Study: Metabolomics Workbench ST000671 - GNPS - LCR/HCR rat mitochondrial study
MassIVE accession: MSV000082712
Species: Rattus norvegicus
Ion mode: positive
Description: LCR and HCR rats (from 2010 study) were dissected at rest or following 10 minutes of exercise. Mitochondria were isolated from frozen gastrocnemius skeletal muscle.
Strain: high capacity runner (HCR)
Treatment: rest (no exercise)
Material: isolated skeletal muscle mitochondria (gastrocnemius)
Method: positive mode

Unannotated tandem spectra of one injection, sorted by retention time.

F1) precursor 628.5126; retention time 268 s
628.512 999
485.350 276
611.488 220
359.199 84
277.214 24
335.251 24
611.423 22
291.227 21
133.087 19
165.090 19
177.106 16
417.368 15
57.072 11
193.118 8

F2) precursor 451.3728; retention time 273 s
451.374 999
57.068 9

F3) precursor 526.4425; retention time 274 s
526.445 999
285.164 154
100.112 101
397.292 83
165.089 59
509.281 37
103.081 17
385.287 16

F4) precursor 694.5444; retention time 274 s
579.534 999
621.307 656
74.098 215
509.167 139
407.263 53
279.121 49
692.190 41
100.115 41
677.530 41
621.269 39
165.095 30
223.057 29
279.222 26
453.124 25

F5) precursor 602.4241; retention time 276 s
602.429 999
57.073 33
233.190 31
289.250 30
333.271 26
175.106 25
277.222 20
165.095 18
333.300 17
121.064 16
453.738 15
147.080 12
585.459 11
89.063 11

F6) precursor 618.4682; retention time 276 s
618.474 999
601.436 329
377.195 279
489.325 232
245.190 112
395.278 77
265.142 74
177.109 34
165.087 25
133.060 22
233.193 20
57.072 20
209.112 19
88.109 18

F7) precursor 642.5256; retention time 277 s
625.408 999
625.322 710
642.527 485
119.086 226
505.352 198
385.295 166
513.197 115
487.337 97
569.261 95
625.495 88
359.206 64
512.190 62
239.241 53
568.260 52

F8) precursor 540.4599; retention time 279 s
397.301 999
523.434 827
271.151 289
165.094 121
177.092 100
121.063 90
523.469 86

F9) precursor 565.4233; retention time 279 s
509.185 999
453.125 255
223.052 236
279.116 139
335.179 92
271.203 73
397.061 64
215.143 46
241.063 29
431.338 24
205.039 24
413.326 23
565.426 22

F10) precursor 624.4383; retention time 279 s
624.439 999
512.198 171
568.256 126
511.192 118
277.216 47
567.256 46
224.056 46
510.195 42
456.134 41
337.180 37
531.829 33
503.809 32
223.050 31
281.120 30

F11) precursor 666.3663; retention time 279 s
666.368 999
621.312 815
509.184 113
565.237 52
565.259 42
453.125 34
335.177 31
433.160 26
271.210 19

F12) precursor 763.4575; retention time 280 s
143.154 999
763.451 407
703.296 165
143.117 111
703.320 53
643.281 21

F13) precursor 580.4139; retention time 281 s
580.414 999
121.066 59
233.196 44
289.263 30
57.074 26
277.211 24
377.294 17
352.724 16
113.132 15
333.278 14
578.553 14
381.193 11
165.098 11
99.044 6

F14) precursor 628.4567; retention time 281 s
628.456 999
593.419 114
405.263 67
481.296 65
273.188 55
293.132 45
369.176 39
119.048 15
161.059 14
57.071 14
359.200 11
485.348 11
611.479 9
512.204 9

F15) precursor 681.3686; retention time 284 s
621.309 999
509.185 372
565.247 304
453.123 104
335.177 81
279.115 59
271.205 52
223.052 50
681.369 39

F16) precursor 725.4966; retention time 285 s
725.495 999
643.290 217
624.317 22
684.239 21
102.128 18
623.308 8
103.131 8
622.304 8

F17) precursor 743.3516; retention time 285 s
743.351 999
621.317 930
123.056 497
699.270 151
122.079 82

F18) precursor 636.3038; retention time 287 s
619.290 999
621.312 216
337.162 164
619.260 151
265.090 132
589.270 70
133.090 60
565.236 55
277.101 29
532.855 27
321.176 21

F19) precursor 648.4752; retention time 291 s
233.188 999
335.235 798
89.064 103

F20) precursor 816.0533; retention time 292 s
816.051 999
532.387 37
184.077 22

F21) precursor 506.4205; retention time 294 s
506.417 999
88.114 404
88.080 244

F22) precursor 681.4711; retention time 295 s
621.309 999
681.468 971
565.247 304
509.184 117
535.234 55
591.302 48
335.167 29
377.091 25
453.119 24

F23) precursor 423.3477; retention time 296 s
423.348 999
405.332 438
307.228 249
321.246 238
165.098 170
165.089 146
201.160 107
302.991 99
414.757 77
365.110 72
223.135 57
177.091 38
391.322 37
214.991 28

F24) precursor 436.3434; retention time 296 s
419.309 999
149.023 468
275.163 116
71.086 59

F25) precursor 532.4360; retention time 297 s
515.356 999
403.231 293
277.218 184
233.189 123
321.244 77
133.086 71
121.063 64
165.088 60
89.061 57
177.112 52
209.116 45
315.180 45
530.684 39
532.439 34

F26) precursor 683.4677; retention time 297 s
683.461 999
623.302 140
567.270 100
623.319 99
59.064 65
622.321 44
610.277 22
184.073 12
610.294 11

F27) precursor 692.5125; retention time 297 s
692.508 999
277.216 26
595.238 26
245.196 25
73.028 13
147.080 6

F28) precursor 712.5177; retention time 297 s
523.476 999
365.230 290
357.235 178
401.270 142
88.113 131
708.518 56
695.505 55
357.252 40
537.343 36
243.146 33
100.111 31
177.118 28

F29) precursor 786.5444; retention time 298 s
786.534 999
597.469 143
768.571 78
768.487 65
133.089 43
184.078 38
722.480 25
277.216 23
597.503 23
57.072 21
233.186 14
88.114 13
784.010 13

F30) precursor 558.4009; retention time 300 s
317.138 999
165.092 401
179.067 321
277.216 285
121.062 213
147.081 163
291.201 163
429.268 132
88.113 111
409.728 107
57.071 88
233.187 83
219.166 63
355.186 60

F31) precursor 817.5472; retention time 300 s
817.544 999
219.174 355
632.331 172
688.395 145
576.269 110
163.111 60
470.227 30
800.513 24
744.455 19
179.106 14
203.143 12
526.291 10
582.355 9

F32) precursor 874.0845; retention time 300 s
874.081 999
149.093 26
767.494 26
233.184 23
175.096 22
219.118 16
855.554 16
131.069 15
321.244 13
856.523 11
766.509 10
279.141 9
278.213 9
231.183 8

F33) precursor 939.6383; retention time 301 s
879.528 999
424.319 312
922.654 307
277.214 168
879.499 150

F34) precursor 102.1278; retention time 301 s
102.130 999
60.085 206
60.048 190
58.068 9
56.056 6

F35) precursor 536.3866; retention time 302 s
536.385 999
57.077 23
133.085 14
281.052 10
225.188 9
121.070 7

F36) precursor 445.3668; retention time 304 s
428.307 999
316.179 624
315.186 352
89.062 179
385.004 101
445.370 91
428.332 71
166.095 67
165.090 44
121.065 38
289.289 29

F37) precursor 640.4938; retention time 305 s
640.492 999
623.320 585
100.112 115
567.247 103
511.186 88
510.181 57
454.130 42
315.183 28
271.210 19
509.195 18

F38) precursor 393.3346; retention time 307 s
150.027 999
151.028 657
149.020 624
281.160 120
169.032 116
167.036 116
71.085 68
168.031 46

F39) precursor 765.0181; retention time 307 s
575.498 999
746.523 554
271.142 316
579.547 308
165.098 165
277.213 142
353.182 80
345.235 79
234.187 65
57.070 65
184.073 58
590.381 52

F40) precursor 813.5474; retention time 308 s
813.554 999
624.502 643
796.511 450
623.502 399
624.518 171
263.134 111
87.043 64
184.075 62
100.114 46
381.727 45

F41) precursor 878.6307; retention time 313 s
878.634 999
601.519 679
861.550 110
791.466 36

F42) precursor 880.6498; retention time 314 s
880.642 999
603.525 151
602.519 62
863.554 37
601.520 32
490.390 30
863.624 23
822.552 13
184.074 12
863.590 12
493.404 10
804.542 10
822.505 9
872.039 5

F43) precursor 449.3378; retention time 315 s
449.338 999
59.063 502
350.340 386

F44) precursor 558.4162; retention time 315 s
317.139 999
429.262 969
444.968 395
429.284 387
558.412 295
462.982 268
57.071 141
88.110 88

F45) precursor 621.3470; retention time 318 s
621.341 999
604.416 70
509.179 42
277.218 30
565.252 30
239.083 19
225.065 16
337.198 15
604.395 15
603.407 15
415.174 15
279.116 14
453.129 13
178.114 10

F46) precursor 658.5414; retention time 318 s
658.540 999
88.112 120
417.155 10
656.434 9
100.110 8

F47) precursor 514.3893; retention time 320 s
514.385 999
273.111 507
119.087 211
179.073 78
151.070 71
121.060 64
57.069 15

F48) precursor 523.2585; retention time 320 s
523.258 999
159.079 269
215.081 100
159.026 86
107.050 18
141.072 14
129.069 13

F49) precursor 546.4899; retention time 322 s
100.113 999
529.351 206
233.188 121
417.222 108
403.227 100
165.093 98
417.204 93
83.087 92
277.223 90
529.316 81
55.056 75
447.344 74
511.331 73
103.037 70

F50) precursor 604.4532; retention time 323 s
604.458 999
559.388 155
277.216 31
569.330 27
57.073 25
245.189 23
239.133 23
234.192 23
321.241 20
147.081 18
183.099 10
450.298 8
289.224 6
195.101 5

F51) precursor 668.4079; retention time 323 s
651.376 999
595.308 427
159.081 157
231.080 102
253.123 87
623.325 79
539.252 76
539.274 64
668.409 51
309.189 42
271.204 39
251.102 31
215.142 30
121.061 23

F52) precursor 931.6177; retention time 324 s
931.626 999
653.548 160
914.515 145
871.439 27
100.113 27
651.530 22
299.178 15
278.218 12
233.185 12
497.349 12
652.535 11
321.236 11
498.354 11
277.226 11

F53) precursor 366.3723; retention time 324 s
279.090 999
366.376 927
88.114 458
349.349 348
100.111 106
84.092 97
223.099 79
201.052 75
201.042 73
97.102 26

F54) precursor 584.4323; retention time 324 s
584.430 999
317.210 206
57.077 123
159.086 77
205.095 29

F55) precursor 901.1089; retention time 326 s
901.107 999
800.546 45
515.354 42
277.215 29
454.350 22
454.383 22
413.278 21
233.190 16
708.479 14
664.467 14
471.326 11
133.079 9
100.107 5

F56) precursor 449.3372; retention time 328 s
449.336 999
59.064 447
431.382 302

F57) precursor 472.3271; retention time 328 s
472.333 999
427.295 161
315.175 46

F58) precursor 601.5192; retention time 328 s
601.518 999
133.092 78
415.266 35
95.088 17
89.061 16
55.056 13

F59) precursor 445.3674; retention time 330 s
428.315 999
315.179 831
316.184 786
428.388 431
139.073 245
122.069 230
133.087 180

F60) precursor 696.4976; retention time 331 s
696.493 999
581.551 131
631.923 44
71.086 16
193.125 6

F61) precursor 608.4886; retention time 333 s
253.218 999
591.376 956
277.222 280
89.057 278
100.119 225
591.465 205
221.137 125
99.048 112
233.187 43

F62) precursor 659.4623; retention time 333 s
659.457 999
89.060 24
657.363 16
57.071 10

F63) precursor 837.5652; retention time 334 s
837.567 999
577.518 240
652.542 225
696.507 98
752.514 83
651.520 29
708.498 26
779.542 24
777.448 20
752.541 19
834.880 16
695.512 15
523.328 15
655.386 15

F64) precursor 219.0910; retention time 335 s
98.975 999
159.032 675
159.012 196
203.137 74

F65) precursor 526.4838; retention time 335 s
526.489 999
100.116 457
256.047 418
385.266 342

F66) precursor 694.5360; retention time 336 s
579.540 999
694.533 421
184.070 37
253.241 31
407.270 24

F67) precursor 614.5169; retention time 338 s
614.509 999
573.310 380
88.113 211
597.381 179
100.113 168
414.262 149
373.190 142
597.407 119
59.064 75
88.121 46

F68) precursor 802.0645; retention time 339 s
219.173 999
784.527 119
220.176 75
785.530 50
203.142 45
728.463 21

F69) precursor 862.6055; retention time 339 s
804.548 999
184.072 216
845.573 113
651.542 83
651.521 74
763.523 72
331.274 47
579.516 47

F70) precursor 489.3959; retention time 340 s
489.392 999
429.372 632
472.342 299
360.210 141
472.319 86
233.154 61
233.184 61
359.207 56
165.093 55
278.224 50
177.086 26
177.097 26
148.081 24
166.095 19

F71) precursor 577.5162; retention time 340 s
577.521 999
560.388 299
448.264 49
278.221 39
447.263 30
277.219 28
133.087 28
233.194 28
239.237 22
177.112 18
165.090 14
234.191 14
472.362 13
89.062 13

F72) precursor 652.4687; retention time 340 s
652.471 999
341.306 76

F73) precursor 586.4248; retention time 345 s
586.429 999
387.296 32
335.223 22
165.086 21
259.199 20
255.152 20
132.080 19
521.859 19
57.075 16
389.329 16
277.216 14
121.064 14
57.071 11
131.069 9

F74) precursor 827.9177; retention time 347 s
184.073 999
809.574 946
809.604 308
807.570 234
769.550 197
628.530 187
780.573 167
296.276 103
296.260 77
295.255 77
280.158 75
627.541 75
295.274 51
278.213 50

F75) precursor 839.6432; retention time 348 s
781.556 999
654.544 732
653.540 275
652.537 228
184.073 152
780.549 81
831.569 35
698.518 30
822.548 23

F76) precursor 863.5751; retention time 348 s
603.536 999
780.550 681
678.547 326
845.623 230
805.569 92
184.068 85
805.538 68
520.500 66
678.574 37
521.500 33
265.289 23

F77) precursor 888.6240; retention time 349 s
628.538 999
830.563 571
627.534 180
888.620 76
341.305 74
184.072 54
789.518 45
342.312 43
648.504 42

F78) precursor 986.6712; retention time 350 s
986.665 999
627.531 188
926.526 56
926.488 32
341.304 28
969.593 22
647.507 14
100.112 7
830.556 5

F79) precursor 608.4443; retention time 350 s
608.444 999
149.101 41
277.213 24
121.064 16
277.226 8
209.113 7

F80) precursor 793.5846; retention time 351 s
184.072 999
604.536 967
603.535 150
185.076 135
652.517 112
776.553 94
780.550 38
650.512 38
781.568 29

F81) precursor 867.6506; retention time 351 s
780.552 999
184.073 136
809.582 135
651.535 70
867.657 37
768.549 36

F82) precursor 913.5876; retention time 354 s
653.550 999
913.590 523
782.569 332
341.302 49
830.580 20

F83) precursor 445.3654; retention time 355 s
445.370 999
315.186 417
428.318 405
428.294 364
427.359 242
139.071 115
289.284 100
316.187 52
111.118 41

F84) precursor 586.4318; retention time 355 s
586.429 999
277.211 80
57.074 75
389.349 41
175.094 25
165.088 21
87.045 19
193.131 17
119.052 14
209.118 12
121.064 9
233.200 6
175.107 5

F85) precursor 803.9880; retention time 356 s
184.073 999
745.547 994
783.567 738
744.462 692
782.570 501
620.477 470
745.481 408
781.548 363
784.566 291
621.490 275
782.549 218
219.176 202
413.266 132
604.544 128

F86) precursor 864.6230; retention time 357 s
806.570 999
864.625 299
184.072 129

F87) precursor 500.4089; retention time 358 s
500.408 999
259.131 465
374.972 142
371.247 103
165.090 69
483.404 39
121.067 33
315.187 24
57.072 18
233.184 14
121.062 10
113.134 9

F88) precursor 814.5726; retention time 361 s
814.563 999
673.521 243
184.072 129
629.548 52
756.559 32
806.582 16
550.322 8
283.261 8
387.303 5

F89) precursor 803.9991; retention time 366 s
782.567 999
783.576 997
184.074 502
784.581 289
745.469 115
745.491 101
621.478 64
185.076 54
125.001 41
780.553 34
784.536 26

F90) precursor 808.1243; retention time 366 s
184.073 999
185.076 181
125.000 53
86.098 23

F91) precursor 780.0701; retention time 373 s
759.570 999
758.569 624
184.072 596
597.482 310
760.583 309
721.463 218
721.495 195
778.071 99
146.982 73
575.508 73
185.078 58
638.516 38
760.614 28
758.532 28
